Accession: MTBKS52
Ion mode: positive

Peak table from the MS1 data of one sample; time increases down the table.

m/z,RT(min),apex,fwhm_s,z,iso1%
173.138,4.54,1.2e1,3,-,-
435.128,4.55,4.2e1,4,-,-
637.187,4.55,3.2e1,3,-,-
496.233,4.56,1.7e1,7,-,-
113.970,4.57,4.9e1,6,-,-
155.009,4.57,3.0e1,7,-,-
130.973,4.59,2.8e1,18,-,-
772.010,4.59,1.0e1,3,-,-
102.095,4.60,3.0e1,18,-,-
462.286,4.60,2.9e1,3,-,-
158.968,4.61,5.6e1,13,-,-
581.173,4.61,4.1e1,5,-,-
565.171,4.61,2.8e1,5,-,-
342.228,4.62,5.9e1,3,-,-
379.108,4.62,1.7e1,3,-,-
481.244,4.63,4.2e1,3,-,-
111.023,4.63,3.0e1,3,-,-
107.076,4.63,2.7e1,3,-,-
110.023,4.63,1.8e1,5,-,-
233.089,4.63,4.6e1,4,-,-
488.322,4.63,1.7e1,4,-,-
545.130,4.64,1.5e1,4,-,-
543.193,4.66,5.6e1,3,-,-
596.186,4.66,5.1e1,5,-,-
559.172,4.66,3.7e1,3,-,-
607.182,4.66,2.4e1,5,-,-
597.165,4.68,1.8e1,7,-,-
318.193,4.69,2.9e1,3,-,-
263.100,4.70,5.2e1,3,-,-
851.272,4.71,2.6e1,4,-,-
371.154,4.72,1.6e1,3,-,-
155.005,4.74,2.4e1,10,-,-
699.402,4.74,1.9e1,3,-,-
756.332,4.74,1.9e1,6,-,-
158.969,4.75,5.2e1,5,-,-
128.957,4.75,3.4e1,24,-,-
111.023,4.75,3.2e1,7,-,-
111.988,4.75,1.3e1,7,-,-
344.261,4.76,3.5e1,4,-,-
115.971,4.76,1.5e1,7,-,-
185.991,4.76,1.3e1,7,-,-
698.732,4.77,1.4e1,3,-,-
757.212,4.78,2.5e1,3,-,-
607.185,4.78,1.7e1,4,-,-
158.964,4.79,4.4e1,5,-,-
186.965,4.79,1.9e1,5,-,-
182.985,4.79,1.5e1,6,-,-
578.179,4.81,3.0e1,6,-,-
463.141,4.82,3.5e1,4,-,-
933.278,4.82,1.4e1,2,-,-
147.049,4.83,4.8e1,4,-,-
758.373,4.83,4.4e1,3,-,-
201.017,4.83,1.7e1,8,-,-
851.281,4.84,1.5e1,3,-,-
1572.480,4.85,4.4e1,4,-,-
195.075,4.85,2.6e1,4,-,-
165.063,4.85,1.1e1,5,-,-
849.204,4.85,9.1e0,3,-,-
1594.364,4.85,4.5e1,4,1,89
1573.455,4.85,3.1e1,3,-,-
678.099,4.85,2.0e1,5,-,-
759.051,4.85,1.0e1,5,-,-
833.228,4.86,4.2e1,4,-,-
797.667,4.86,3.9e1,3,2,110
799.183,4.86,3.0e1,4,-,-
827.149,4.86,2.9e1,5,-,-
813.201,4.86,2.3e1,3,-,-
779.175,4.86,1.8e1,5,-,-
1263.343,4.87,4.9e1,3,-,-
1564.351,4.87,3.6e1,3,-,-
211.135,4.87,2.4e1,6,-,-
110.018,4.87,9.1e0,5,-,-
826.135,4.88,4.4e1,4,-,-
413.078,4.88,3.3e1,3,-,-
777.291,4.88,2.6e1,4,-,-
770.513,4.88,2.2e1,5,-,-
1234.368,4.88,1.2e1,5,-,-
793.194,4.89,5.3e1,5,-,-
785.208,4.89,3.5e1,3,-,-
786.204,4.89,2.9e1,2,-,-
578.159,4.89,2.6e1,5,-,-
649.100,4.89,2.4e1,5,-,-
341.145,4.90,1.3e1,4,-,-
669.169,4.90,9.1e0,4,-,-
626.284,4.91,2.1e1,4,-,-
469.068,4.91,1.0e1,2,-,-
624.288,4.92,4.4e1,7,-,-
401.183,4.92,2.4e1,3,-,-
729.702,4.92,9.1e0,5,-,-
607.175,4.93,1.7e1,4,-,-
464.272,4.93,1.1e1,3,-,-
677.217,4.95,5.9e1,3,-,-
580.171,4.95,2.5e1,4,-,-
112.019,4.95,1.5e1,28,-,-
139.966,4.95,1.0e1,5,-,-
581.165,4.96,5.5e1,4,-,-
115.975,4.96,1.0e1,5,-,-
393.221,4.97,1.1e1,6,-,-
155.002,4.98,2.8e1,2,-,-
110.025,4.99,1.0e1,8,-,-
831.250,5.00,2.6e1,3,-,-
130.969,5.01,2.5e1,6,-,-
661.177,5.01,1.2e1,5,-,-
438.124,5.02,5.6e1,4,-,-
624.281,5.02,4.7e1,8,-,-
189.099,5.02,4.2e1,3,-,-
419.135,5.02,1.4e1,4,-,-
100.512,5.02,1.2e1,7,-,-
209.159,5.03,5.2e1,3,-,-
493.150,5.04,3.5e1,4,-,-
693.136,5.04,1.8e1,2,-,-
611.188,5.05,2.2e1,4,-,-
331.093,5.06,4.2e1,3,-,-
185.996,5.06,1.2e1,4,-,-
589.200,5.07,4.8e1,4,-,-
559.184,5.07,3.5e1,4,-,-
201.012,5.08,2.6e1,5,-,-
113.970,5.09,5.7e1,31,1,14
102.095,5.09,3.0e1,19,-,-
142.973,5.09,9.7e0,4,-,-
130.973,5.10,3.1e1,14,-,-
163.066,5.11,4.1e1,3,-,-
479.130,5.11,3.8e1,2,-,-
128.957,5.11,2.9e1,4,-,-
112.025,5.11,1.1e1,5,-,-
307.109,5.12,5.2e1,3,-,-
111.021,5.12,3.3e1,6,-,-
794.129,5.12,2.7e1,4,1,64
596.167,5.12,3.7e1,4,-,-
552.265,5.13,4.1e1,4,-,-
358.281,5.13,2.8e1,4,-,-
803.211,5.14,3.0e1,3,-,-
191.152,5.14,1.5e1,4,-,-
128.960,5.15,3.7e1,5,-,-
393.215,5.16,4.5e1,4,1,23
378.253,5.18,2.3e1,3,-,-
110.021,5.18,1.9e1,5,-,-
504.206,5.20,2.2e1,3,-,-
433.261,5.20,1.4e1,4,-,-
315.243,5.21,3.5e1,4,-,-
111.026,5.21,3.3e1,7,-,-
433.274,5.21,1.5e1,4,-,-
550.247,5.23,3.3e1,3,-,-
520.208,5.23,1.6e1,2,-,-
744.274,5.23,1.4e1,3,-,-
401.168,5.23,4.2e1,4,-,-
114.977,5.23,9.7e0,5,-,-
817.254,5.24,1.3e1,5,-,-
891.194,5.25,3.2e1,2,-,-
111.985,5.26,1.0e1,4,-,-
163.046,5.27,2.2e1,4,-,-
102.093,5.27,1.9e1,8,-,-
469.049,5.28,2.1e1,6,-,-
1530.316,5.29,5.0e1,3,1,100
592.074,5.29,4.9e1,4,-,-
1477.400,5.29,3.8e1,3,-,-
354.097,5.29,5.6e1,3,-,-
493.357,5.29,1.9e1,4,-,-
182.985,5.29,1.5e1,3,-,-
592.061,5.30,5.8e1,6,1,39
525.142,5.30,5.3e1,5,-,-
830.209,5.30,4.4e1,6,-,-
330.084,5.30,2.1e1,4,-,-
526.133,5.30,1.5e1,4,-,-
493.474,5.30,1.2e1,5,-,-
605.105,5.30,9.7e0,2,-,-
522.261,5.31,5.8e1,5,-,-
999.266,5.31,2.1e1,3,-,-
636.060,5.31,1.5e1,4,-,-
830.195,5.32,5.7e1,4,-,-
507.122,5.32,5.1e1,6,-,-
509.143,5.32,2.1e1,3,-,-
467.175,5.34,9.1e0,4,-,-
195.146,5.35,6.1e1,3,-,-
801.218,5.35,3.1e1,6,-,-
149.139,5.35,2.8e1,3,-,-
799.181,5.35,2.5e1,3,-,-
837.619,5.37,1.4e1,3,-,-
100.516,5.39,1.0e1,4,-,-
520.242,5.40,4.6e1,9,-,-
867.291,5.40,1.8e1,4,-,-
115.971,5.40,1.2e1,5,-,-
186.962,5.40,2.7e1,7,-,-
112.021,5.41,1.7e1,11,-,-
158.009,5.43,1.3e1,7,-,-
110.020,5.44,1.5e1,11,-,-
158.967,5.45,6.2e1,16,-,-
111.023,5.45,4.6e1,26,-,-
491.123,5.45,3.5e1,3,-,-
100.510,5.45,1.1e1,14,-,-
115.967,5.46,9.1e0,3,-,-
128.959,5.48,4.5e1,8,-,-
175.155,5.48,3.2e1,3,-,-
111.987,5.48,1.6e1,5,-,-
805.253,5.48,1.1e1,7,-,-
169.977,5.48,1.0e1,6,-,-
182.982,5.50,2.0e1,6,-,-
746.224,5.51,4.6e1,4,-,-
130.973,5.51,3.5e1,17,-,-
773.236,5.51,2.0e1,5,-,-
